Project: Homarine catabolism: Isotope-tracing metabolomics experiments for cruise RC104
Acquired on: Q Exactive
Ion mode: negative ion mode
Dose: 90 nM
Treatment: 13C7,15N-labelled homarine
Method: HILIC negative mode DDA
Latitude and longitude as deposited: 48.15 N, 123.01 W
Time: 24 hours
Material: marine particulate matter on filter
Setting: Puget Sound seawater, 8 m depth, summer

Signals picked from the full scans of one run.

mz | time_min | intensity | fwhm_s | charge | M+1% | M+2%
95.024 | 12.73 | 5.3e4 | 12 | - | - | -
121.040 | 12.73 | 5.2e4 | 5 | - | - | -
124.050 | 12.73 | 5.2e4 | 5 | - | - | -
159.067 | 12.73 | 5.1e4 | 11 | - | - | -
147.067 | 12.73 | 4.9e4 | 7 | - | - | -
162.066 | 12.73 | 4.7e4 | 5 | - | - | -
186.078 | 12.73 | 4.3e4 | 11 | - | - | -
111.019 | 12.73 | 4.0e4 | 5 | - | - | -
138.066 | 12.73 | 3.9e4 | 12 | - | - | -
149.046 | 12.73 | 3.7e4 | 12 | - | - | -
125.035 | 12.73 | 3.5e4 | 7 | - | - | -
133.040 | 12.73 | 3.4e4 | 8 | - | - | -
96.055 | 12.73 | 3.3e4 | 5 | - | - | -
65.997 | 12.73 | 3.3e4 | 20 | - | - | -
144.056 | 12.73 | 3.2e4 | 7 | - | - | -
136.862 | 12.73 | 3.2e4 | 29 | - | - | -
93.008 | 12.73 | 3.1e4 | 9 | - | - | -
189.077 | 12.73 | 3.1e4 | 13 | - | - | -
146.071 | 12.73 | 3.0e4 | 16 | - | - | -
108.019 | 12.73 | 3.0e4 | 4 | - | - | -
138.030 | 12.73 | 3.0e4 | 5 | - | - | -
172.062 | 12.73 | 3.0e4 | 11 | - | - | -
173.083 | 12.73 | 2.9e4 | 7 | - | - | -
137.035 | 12.73 | 2.8e4 | 16 | - | - | -
152.046 | 12.73 | 2.7e4 | 7 | - | - | -
90.008 | 12.73 | 2.7e4 | 11 | - | - | -
134.071 | 12.73 | 2.5e4 | 8 | - | - | -
190.073 | 12.73 | 2.4e4 | 11 | - | - | -
194.004 | 12.73 | 2.3e4 | 20 | - | - | -
160.051 | 12.73 | 2.2e4 | 16 | - | - | -
140.045 | 12.73 | 2.2e4 | 12 | - | - | -
187.062 | 12.73 | 2.2e4 | 9 | - | - | -
94.029 | 12.73 | 2.1e4 | 12 | - | - | -
119.024 | 12.73 | 1.9e4 | 11 | - | - | -
198.078 | 12.73 | 1.9e4 | 4 | - | - | -
164.046 | 12.73 | 1.8e4 | 8 | - | - | -
135.055 | 12.73 | 1.8e4 | 15 | - | - | -
202.073 | 12.73 | 1.8e4 | 20 | - | - | -
135.031 | 12.73 | 1.8e4 | 17 | - | - | -
123.019 | 12.73 | 1.8e4 | 8 | - | - | -
